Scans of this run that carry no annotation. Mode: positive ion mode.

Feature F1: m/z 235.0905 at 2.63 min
m/z: 235.0905 147.0381 182.0588 160.0455 204.0735 179.0000 205.0158 213.0773 138.0324 89.0599 176.9851 116.9639 223.0266 148.0388 231.0309 161.0457 146.0403 206.0179 132.9591 212.0810 156.0433 222.0162
Int.: 100 32 14 13 13 10 10 6 5 4 3 3 3 2 2 2 2 2 1 1 1 1

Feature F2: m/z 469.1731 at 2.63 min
m/z: 469.1737 249.0418 425.1451 293.0671 381.1228 337.0928 205.0165 179.0006 467.1842 382.1241 426.1500 223.0243 176.9853 292.0640 248.0383 294.0715 203.0031 275.0589 380.1166 222.0152 423.1510 319.0836
Int.: 100 16 14 11 10 8 7 6 5 5 5 4 3 3 3 2 2 2 2 2 2 2

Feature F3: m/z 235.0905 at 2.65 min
m/z: 235.0904 147.0382 160.0464 182.0591 179.0014 204.0719 205.0169 213.0774 138.0340 223.0263 176.9836 203.0734 146.0419 89.0582 160.9881 132.9613 183.0811 156.0438 159.0493 148.0371 161.0465 116.9611
Int.: 100 29 17 15 11 10 8 8 4 4 3 2 2 2 2 2 2 2 1 1 1 1

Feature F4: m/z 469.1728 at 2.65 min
m/z: 469.1740 467.1810 249.0409 425.1444 178.9995 337.0958 205.0150 293.0701 381.1231 275.0595 466.1985 250.0427 176.9837 251.0824 426.1504 294.0799 379.1131 220.0257 365.1405 409.1909 467.1042 203.0047
Int.: 100 31 14 13 11 10 10 10 5 3 3 3 3 2 2 2 2 2 2 2 2 2

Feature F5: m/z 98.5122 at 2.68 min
m/z: 96.0096 87.0037 90.9478 77.9978 86.0061 94.1103 88.0026 89.0011 82.9977
Int.: 100 67 14 6 3 2 2 2 2

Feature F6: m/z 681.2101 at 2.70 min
m/z: 681.2115 601.2613 513.1964 622.0308 569.3283 603.2727 603.2531 644.4350 470.1775 585.2956 598.7538 447.2121 602.2647 557.2171 595.7134 604.2609 425.1633 635.0443 655.1231 592.3288 624.5475 679.1954
Int.: 100 52 33 24 15 13 11 11 11 10 10 10 10 9 9 9 9 9 9 9 9 9

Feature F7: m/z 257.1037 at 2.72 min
m/z: 257.1038 147.0381 182.0589 204.0721 160.0461 235.0904 205.0153 178.9999 138.0324 249.0421 89.0600 226.0860 223.0269 206.0200 116.9631 161.0461 231.0314 160.9891 148.0393 146.0412 176.9836 205.0742
Int.: 100 22 18 16 15 13 8 6 5 5 4 3 2 2 2 1 1 1 1 1 1 1

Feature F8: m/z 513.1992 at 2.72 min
m/z: 513.1993 249.0421 205.0156 469.1725 425.1471 337.0940 293.0667 179.0006 381.1215 511.2027 222.0186 275.0594 470.1730 250.0444 248.0340 382.1239 336.0897 426.1475 292.0614 424.1386 467.1859 206.0175
Int.: 100 14 14 13 10 9 9 8 7 5 4 4 3 3 3 3 3 3 2 2 2 2

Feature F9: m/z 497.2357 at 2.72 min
m/z: 497.2366 495.2407
Int.: 100 73

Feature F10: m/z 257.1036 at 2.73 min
m/z: 257.1038 147.0384 160.0458 182.0593 204.0721 235.0900 205.0162 249.0425 179.0008 89.0595 138.0334 226.0853 223.0267 148.0392 116.9630 146.0407 161.0455 160.9908 176.9856 231.0304 183.0599 181.0617
Int.: 100 24 19 17 17 13 8 7 7 6 6 3 2 2 2 2 2 2 2 1 1 1

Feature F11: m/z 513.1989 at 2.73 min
m/z: 513.1995 249.0426 469.1733 381.1208 425.1475 205.0148 511.2015 293.0688 337.0938 179.0010 470.1773 223.0273 510.2278 292.0642 426.1493 176.9836 160.9896 382.1231 231.0315 250.0473 204.0067 222.0185
Int.: 100 13 10 9 8 8 7 7 5 4 4 3 3 3 2 2 2 2 2 2 2 2

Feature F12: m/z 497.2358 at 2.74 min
m/z: 495.2406 497.2363 437.2371
Int.: 100 59 7

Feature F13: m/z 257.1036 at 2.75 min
m/z: 257.1035 147.0382 182.0589 204.0719 160.0457 235.0901 205.0156 249.0421 89.0593 138.0334 179.0004 226.0845 223.0289 161.0481 148.0400 181.0617 231.0300 160.9888 146.0405 247.0275 176.9855 205.0758
Int.: 100 20 17 17 17 13 8 5 5 5 5 4 2 2 2 1 1 1 1 1 1 1

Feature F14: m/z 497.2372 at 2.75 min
m/z: 495.2414 497.2398 437.2368 438.2376
Int.: 100 14 9 2

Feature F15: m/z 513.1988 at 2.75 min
m/z: 513.2009 511.2174 249.0427 511.2657 469.1706 337.0934 205.0144 425.1464 470.1757 179.0004 381.1172 223.0289 336.0853 293.0701 204.0101 307.9769 248.0324 252.0840 405.6848 443.4359 414.0014 491.4871
Int.: 100 38 12 11 9 8 8 7 6 5 5 4 4 4 3 3 2 2 2 2 2 2

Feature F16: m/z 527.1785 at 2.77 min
m/z: 527.1778 337.0974 469.1774 525.1843 249.0432 381.1147 521.1593 502.8751 370.3814 178.9475 467.1831 223.9045 470.8058 205.0170 466.3769 293.0644 474.7796 219.0311 470.1765 350.0190 497.9348 152.0922
Int.: 100 21 20 15 14 13 12 11 10 10 9 9 8 8 8 8 8 8 8 7 7 7

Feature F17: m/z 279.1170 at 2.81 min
m/z: 279.1169 147.0381 182.0591 204.0721 160.0458 205.0159 179.0002 249.0419 89.0598 138.0335 235.0905 257.1030 223.0253 226.0848 160.9884 176.9837 231.0341 161.0455 116.9640 203.0011 275.0546 146.0409
Int.: 100 42 31 28 28 19 15 14 11 10 10 8 5 5 4 3 3 3 3 3 2 2

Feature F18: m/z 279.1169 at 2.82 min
m/z: 279.1165 147.0380 182.0591 204.0719 160.0457 205.0157 235.0908 249.0412 138.0331 179.0000 89.0594 257.1039 226.0850 116.9645 223.0270 146.0403 148.0389 160.9906 161.0484 203.0009 159.0476 183.0595
Int.: 100 35 29 27 23 16 12 12 11 11 10 9 4 4 3 3 3 3 2 2 2 2

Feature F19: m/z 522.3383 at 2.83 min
m/z: 503.3063 520.3326 133.0857 89.0597 504.3103 177.1124 221.1390 505.3122 522.3381 265.1652 134.0889 87.0444 459.2800 327.2022 309.1903 415.2534
Int.: 100 89 43 40 25 21 7 6 5 4 3 3 3 3 3 3

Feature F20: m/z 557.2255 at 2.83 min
m/z: 557.2258 555.2330 249.0408 513.2032 469.1716 337.0935 425.1444 293.0692 179.0011 205.0137 381.1172 554.2407 206.0205 426.1596 514.2049 292.0616 468.1668 294.0711 176.9815 379.1201 222.0167 424.1383
Int.: 100 12 10 9 8 7 6 6 6 5 4 3 3 2 2 2 2 2 2 2 2 2

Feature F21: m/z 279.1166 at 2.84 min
m/z: 279.1173 147.0375 182.0584 204.0714 160.0455 205.0154 249.0416 138.0329 235.0901 178.9992 89.0600 257.1032 205.0714 223.0259 161.0463 176.9842 231.0318 133.0846 226.0847 116.9636 134.9723 203.0002
Int.: 100 42 31 27 26 17 14 14 12 12 11 7 4 4 4 4 4 4 3 3 3 3

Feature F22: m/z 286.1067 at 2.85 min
m/z: 282.8832 140.0298 226.8942 189.0484 154.0303 205.0165 286.1096 167.0368 249.0430 156.0098 204.0705 226.0891 89.0587 235.0936 179.0020 125.0280 147.0653 211.0601 153.0329 133.9747 264.0923 224.8992
Int.: 100 67 61 56 49 48 44 35 34 31 30 29 27 27 24 21 21 20 19 19 18 18

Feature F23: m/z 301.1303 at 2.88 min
m/z: 301.1297 147.0377 204.0720 182.0589 160.0460 235.0894 89.0595 205.0150 249.0417 178.9999 138.0333 257.1047 226.0843 279.1165 293.0667 133.0853 223.0259 146.0415 222.0200 160.9874 176.9832 203.0728
Int.: 100 38 34 25 22 15 14 13 11 10 9 7 7 6 6 5 4 3 3 3 3 3

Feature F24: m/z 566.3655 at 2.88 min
m/z: 564.3595 547.3326 133.0858 89.0597 548.3352 177.1117 566.3649 549.3409 87.0442 221.1398 265.1641
Int.: 100 65 34 30 16 15 6 4 3 3 2

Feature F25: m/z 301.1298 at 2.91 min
m/z: 301.1299 204.0721 147.0383 182.0593 160.0457 89.0597 235.0901 205.0164 257.1030 249.0424 138.0338 226.0846 179.0010 293.0688 133.0849 279.1187 183.0612 223.0253 161.0467 248.0968 146.0410 148.0402
Int.: 100 29 25 23 21 16 14 10 9 9 9 8 7 5 4 4 3 3 3 2 2 2

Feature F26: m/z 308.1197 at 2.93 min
m/z: 154.0269 205.0132 140.0298 308.1186 189.0484 160.0468 178.9975 233.0759 182.0605 211.0619 204.0723 167.0363 89.0595 192.0674 264.0923 293.0726 231.0359 282.8790 177.9837 257.1003 235.0892 177.1178
Int.: 100 58 54 54 53 44 38 28 26 25 23 23 23 20 18 18 17 16 16 15 14 13

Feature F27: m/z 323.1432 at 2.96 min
m/z: 323.1427 204.0718 147.0378 182.0584 89.0601 160.0465 235.0901 205.0158 178.9999 249.0413 257.1032 138.0331 133.0849 226.0848 293.0671 301.1301 116.9645 203.0732 146.0413 279.1186 223.0261 161.0469
Int.: 100 38 38 33 28 26 18 14 13 11 10 9 7 7 5 4 4 4 4 4 3 3

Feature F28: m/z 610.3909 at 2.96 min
m/z: 608.3855 591.3583 133.0857 89.0597 592.3619 177.1128 610.3893 593.3633 221.1385 134.0890 87.0441
Int.: 100 47 30 28 14 12 7 4 3 2 2

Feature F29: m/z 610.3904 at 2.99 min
m/z: 608.3849 591.3592 89.0598 133.0857 592.3606 177.1120 610.3921 221.1380 87.0445 593.3637 265.1662
Int.: 100 47 28 26 13 11 7 3 2 2 2

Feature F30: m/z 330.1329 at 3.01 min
m/z: 282.8823 226.8949 208.8847 89.0586 254.8862 283.8836 264.8777 154.0282 305.9012 190.8703 330.1330 140.0307 103.0417 238.8992 233.0752 211.0647 167.0380 249.0408 284.8854 264.0948 205.0139 163.0349
Int.: 100 63 18 17 17 16 16 16 14 13 12 12 11 10 10 10 10 9 9 8 8 8

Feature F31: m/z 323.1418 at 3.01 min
m/z: 323.1439 147.0384 204.0718 160.0459 249.0429 182.0593 179.0002 89.0605 257.1027 205.0150 138.0324 226.0842 235.0898 293.0681 301.1300 125.0273 133.0835 222.0234 161.0491 231.0267 116.9633 180.0028
Int.: 100 68 34 34 29 24 19 16 15 12 11 10 9 9 8 7 7 6 6 6 5 5

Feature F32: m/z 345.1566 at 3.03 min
m/z: 345.1567 204.0717 147.0384 182.0589 89.0599 160.0455 226.0856 257.1042 235.0899 205.0158 133.0851 179.0003 138.0325 249.0415 293.0678 270.1135 337.0957 248.0975 323.1425 183.0585 223.0249 160.9909
Int.: 100 32 29 25 23 22 12 12 10 10 9 8 8 8 6 6 5 4 4 4 3 3

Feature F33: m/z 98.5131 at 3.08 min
m/z: 87.0048 96.0096 86.0057 95.0112 90.9478 88.9517 88.0047 82.9956 89.9627
Int.: 100 91 8 7 7 6 6 3 2

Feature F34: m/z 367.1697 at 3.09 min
m/z: 367.1693 204.0718 182.0599 147.0377 89.0599 160.0463 257.1033 226.0861 235.0912 133.0858 205.0164 249.0410 270.1122 248.0988 293.0693 138.0336 179.0008 177.1131 337.0982 345.1520 203.0735 292.1232
Int.: 100 36 28 28 24 22 18 17 17 12 11 10 9 7 6 6 5 4 4 3 3 3

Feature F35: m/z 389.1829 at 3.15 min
m/z: 389.1829 147.0391 204.0721 160.0461 182.0587 89.0596 235.0905 257.1036 133.0857 138.0334 249.0414 226.0858 205.0154 179.0010 293.0679 270.1122 292.1268 337.0934 161.0488 248.0999 231.0316 181.0634
Int.: 100 46 42 36 35 18 16 16 15 15 14 14 13 11 9 8 6 5 5 5 5 5

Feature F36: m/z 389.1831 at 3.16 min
m/z: 389.1829 147.0387 204.0724 89.0596 160.0455 182.0594 235.0908 133.0858 249.0417 257.1035 226.0842 205.0166 179.0004 248.0982 138.0332 270.1099 293.0661 177.1113 381.1175 337.0943 148.0385 161.0464
Int.: 100 26 25 21 20 18 17 12 12 12 10 7 7 6 5 5 4 3 3 3 3 2

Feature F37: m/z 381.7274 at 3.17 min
m/z: 89.0593 133.0852 188.1032 166.0908 373.2141 144.0771 177.1130 232.1325 210.1185 362.7260 374.2143 115.9601 133.9709 373.7200 134.0932 254.1473 283.1759 151.9814 221.1379 362.2268 107.0721 211.1157
Int.: 100 60 58 40 31 31 30 21 18 14 13 10 9 8 8 8 8 7 6 6 6 6

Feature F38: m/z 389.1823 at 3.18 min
m/z: 389.1829 89.0594 182.0591 204.0719 235.0904 147.0381 160.0463 133.0867 226.0851 257.1039 138.0321 270.1107 205.0141 249.0411 293.0708 381.1195 161.0469 248.0973 133.9689 275.0563 177.1140 203.0758
Int.: 100 27 20 20 17 13 12 11 10 8 7 7 6 5 4 4 3 3 3 3 3 3

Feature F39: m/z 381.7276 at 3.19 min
m/z: 89.0599 133.0842 188.1047 373.2115 166.0931 210.1171 133.9704 232.1317 177.1131 144.0779 217.1053 362.7249 373.7150 221.1365 239.1198 175.0965 276.1605 87.0454 366.9996 283.1735 191.0955 359.1798
Int.: 100 96 69 67 51 34 32 30 27 25 23 22 22 17 17 16 15 15 14 14 13 13

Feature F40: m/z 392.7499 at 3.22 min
m/z: 133.0859 89.0598 177.1120 221.1396 384.2365 102.0682 199.1256 155.0992 188.1052 144.0779 175.0961 210.1173 166.0917 243.1522 80.0541 134.0881 391.1997 168.1036 283.1723 124.0821 146.0930 164.1041
Int.: 100 97 61 27 19 19 17 16 14 12 11 10 10 9 8 8 8 6 6 6 6 5

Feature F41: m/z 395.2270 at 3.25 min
m/z: 133.0869 89.0594 177.1108 188.1034 166.0914 144.0778 393.2056 155.0949 221.1342 243.1473 226.8915 164.1081 124.8999 347.1923 395.2274 375.8914 323.0634 239.0343 126.0268 328.8353 365.2259 111.0714
Int.: 100 72 68 57 38 35 29 22 17 16 14 13 12 12 10 10 9 9 9 8 8 8

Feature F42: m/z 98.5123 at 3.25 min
m/z: 96.0094 87.0043 97.0106 77.9990 90.9469 95.0121 86.0088 87.0805
Int.: 100 69 10 5 5 4 3 2

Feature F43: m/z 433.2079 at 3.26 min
m/z: 433.2079 147.0372 204.0720 160.0470 182.0597 89.0595 257.1006 249.0415 205.0162 178.9981 235.0962 133.0892 270.1104 222.0160 161.0457 177.1141 227.0858 292.1179 248.1026 284.8848 271.0019 425.1404
Int.: 100 38 35 29 28 28 22 21 20 14 14 11 11 9 9 8 7 6 6 6 6 6

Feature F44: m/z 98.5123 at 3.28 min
m/z: 87.0043 96.0092 90.9471 97.0067 88.0045 88.9532 95.0115 77.9993 87.0594
Int.: 100 89 12 7 4 4 4 4 3

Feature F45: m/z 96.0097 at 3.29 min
m/z: 96.0086 87.0041 90.9501 86.0064 88.0072 93.0024 87.0722
Int.: 100 55 9 8 8 6 6

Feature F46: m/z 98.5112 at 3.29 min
m/z: 96.0099 87.0044 97.0087 90.9478 77.9978 95.0093 93.0008 87.0712 96.0970
Int.: 100 92 8 7 5 3 3 2 2

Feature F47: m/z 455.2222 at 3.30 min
m/z: 455.2234 147.0377 160.0458 182.0611 133.0851 89.0601 249.0404 204.0704 226.0853 138.0326 248.0975 178.9976 425.1449 257.1045 381.1164 293.0703 205.0153 160.9901 337.0964 292.1278 452.6866 107.0718
Int.: 100 34 28 23 19 19 14 12 10 10 8 8 7 7 7 6 6 5 5 5 5 4

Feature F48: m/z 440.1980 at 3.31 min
m/z: 89.0598 133.0857 166.0900 188.1044 177.1121 210.1167 144.0782 232.1299 254.1449 440.1980 87.0451 276.1584 221.1408 211.0647 90.0612 175.0961 131.0712 277.1094 282.8883 274.1769 349.1771 189.0413
Int.: 100 78 59 50 33 32 28 21 15 13 11 10 9 9 8 6 6 6 6 6 5 5

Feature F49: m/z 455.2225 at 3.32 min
m/z: 455.2221 204.0703 160.0462 147.0380 182.0584 133.0855 89.0598 257.1023 235.0917 270.1129 249.0427 205.0122 226.0851 148.0405 293.0688 138.0329 292.1248 177.1106 248.0974 161.0450 178.9994 425.1476
Int.: 100 16 16 14 13 12 12 12 8 7 7 6 6 5 5 4 4 4 3 3 2 2

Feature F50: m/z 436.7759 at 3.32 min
m/z: 133.0858 89.0593 177.1123 435.2180 166.0897 221.1389 199.1254 188.1031 144.0766 243.1539 87.0461 210.1162 131.0687 155.1001 232.1308 175.0933 254.1392 134.0881 436.7778 124.0832 80.0549 142.0912
Int.: 100 82 53 26 26 26 25 22 13 10 10 9 8 7 7 6 6 6 5 5 5 5

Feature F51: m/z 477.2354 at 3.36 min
m/z: 477.2344 204.0714 182.0591 133.0852 147.0388 160.0460 89.0613 270.1107 235.0914 226.0872 257.1026 205.0140 248.1002 138.0317 249.0390 179.0013 177.1086 249.1042 236.0919 381.1174 425.1435 148.0410
Int.: 100 22 17 17 13 12 12 11 8 8 8 7 7 6 5 3 3 3 3 3 2 2

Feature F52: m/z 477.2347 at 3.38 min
m/z: 477.2366 133.0854 257.1058 147.0384 182.0578 270.1112 89.0605 204.0696 160.0470 248.0994 468.2550 161.0452 235.0897 177.1101 249.0420 205.0132 226.0848 469.7508 258.1019 188.1075 138.0311 166.0932
Int.: 100 20 20 17 16 15 14 14 13 9 9 7 7 6 6 6 5 4 4 4 4 4

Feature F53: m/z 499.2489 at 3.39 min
m/z: 499.2480 89.0592 204.0743 147.0390 160.0474 182.0575 177.1120 248.0966 226.0842 235.0898 179.0008 270.1141 257.1062 133.0872 205.0186 223.0242 477.2344 283.1825 293.0661 337.0985 271.1186 146.0395
Int.: 100 25 25 22 21 13 12 11 11 11 11 9 7 7 6 6 5 5 5 5 4 4

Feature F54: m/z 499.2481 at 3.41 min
m/z: 499.2498 147.0377 204.0730 182.0578 160.0465 133.0876 270.1107 89.0595 235.0916 226.0875 257.1034 205.0149 177.1152 292.1228 249.0403 337.0933 248.0969 138.0334 250.0484 425.1551 477.2356 293.0728
Int.: 100 20 16 14 13 12 11 10 8 8 8 7 6 3 3 3 3 2 2 2 2 2

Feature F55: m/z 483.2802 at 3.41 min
m/z: 133.0847 177.1130 89.0598 166.0919 188.1034 210.1152 144.0776 232.1301 87.0418 221.1394 199.1249 254.1425 243.1500 265.1628 155.1006 134.0894 472.2896 481.2652 483.2829 131.0716 299.1156 244.1593
Int.: 100 66 58 42 23 22 21 20 18 18 15 13 13 12 10 10 9 9 8 7 7 6

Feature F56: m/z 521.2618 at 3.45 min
m/z: 521.2625 182.0592 147.0390 89.0601 160.0467 270.1110 204.0701 179.0018 235.0910 249.0429 133.0848 226.0861 205.0184 257.0978 248.1052 177.1122 337.0938 503.2858 87.0424 138.0324 139.0356 292.1232
Int.: 100 16 12 11 11 8 6 6 6 5 4 4 4 4 4 4 4 3 3 3 2 2

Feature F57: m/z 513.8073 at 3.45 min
m/z: 133.0855 505.2935 188.1037 89.0604 505.7962 210.1169 166.0896 254.1423 513.8112 177.1146 232.1309 502.8181 276.1569 503.3146 506.2936 144.0790 131.0717 283.1720 221.1371 479.2482 494.8056 506.2424
Int.: 100 64 62 54 53 51 31 29 28 28 22 20 16 13 13 11 11 10 10 8 8 8

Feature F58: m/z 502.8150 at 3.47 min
m/z: 89.0597 133.0853 243.1513 177.1140 155.0991 80.0534 188.1052 103.0412 501.2692 232.1303 199.1311 166.0876 221.1357 254.1412 339.2038 494.3126 243.0772 444.0520 298.8101 319.8124 491.1266 413.1497
Int.: 100 97 18 17 16 12 12 12 12 12 11 11 11 10 10 8 8 8 7 7 7 7

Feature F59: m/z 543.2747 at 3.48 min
m/z: 543.2729 204.0728 182.0584 89.0597 147.0386 133.0854 160.0455 541.2231 270.1137 248.1019 226.0846 205.0185 235.0900 138.0343 292.1196 257.1029 249.0426 539.8012 535.3177 292.0591 521.2707 314.1527
Int.: 100 14 14 13 12 10 10 8 6 6 5 5 5 5 5 4 4 4 3 3 2 2

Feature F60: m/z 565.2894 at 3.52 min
m/z: 565.2873 147.0372 204.0744 160.0475 133.0863 182.0574 89.0607 561.8297 177.1104 205.0119 270.1159 257.1031 562.7682 138.0334 293.0779 178.9988 381.1181 181.0665 235.0910 175.0980 221.1391 149.0374
Int.: 100 12 12 12 11 9 9 7 6 6 6 5 4 4 4 3 3 3 3 3 3 3

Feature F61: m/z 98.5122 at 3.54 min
m/z: 96.0097 87.0045 90.9480 97.0094 86.0070 77.9990 95.0116
Int.: 100 61 16 11 4 4 2

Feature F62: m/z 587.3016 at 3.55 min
m/z: 587.3013 182.0597 585.2516 89.0602 160.0465 147.0378 204.0710 249.0385 138.0329 133.0846 160.9896 205.0174 293.0710 425.1537 226.0848 231.0323 257.1115 538.9852 557.2969 203.0706 470.1738 319.0842
Int.: 100 25 17 12 12 11 9 8 8 8 5 5 5 4 4 4 4 4 4 3 3 3

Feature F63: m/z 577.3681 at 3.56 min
m/z: 133.0846 571.3350 89.0593 177.1113 568.8531 569.3538 166.0888 569.8536 577.3657 575.8109 221.1376 575.3173 232.1285 210.1187 571.8457 193.0526 87.0417 254.1418 560.8680 219.1194 537.8614 188.1004
Int.: 100 87 77 38 34 32 30 30 30 26 24 21 20 20 16 14 12 12 12 11 11 11

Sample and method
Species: Homo sapiens
Mass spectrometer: maXis
Preparation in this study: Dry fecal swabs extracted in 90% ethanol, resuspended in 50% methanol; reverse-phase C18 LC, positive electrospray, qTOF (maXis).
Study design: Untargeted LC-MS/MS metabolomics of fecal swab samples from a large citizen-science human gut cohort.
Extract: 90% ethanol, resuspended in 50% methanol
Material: feces
Data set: AmericanGut3K dataset
MassIVE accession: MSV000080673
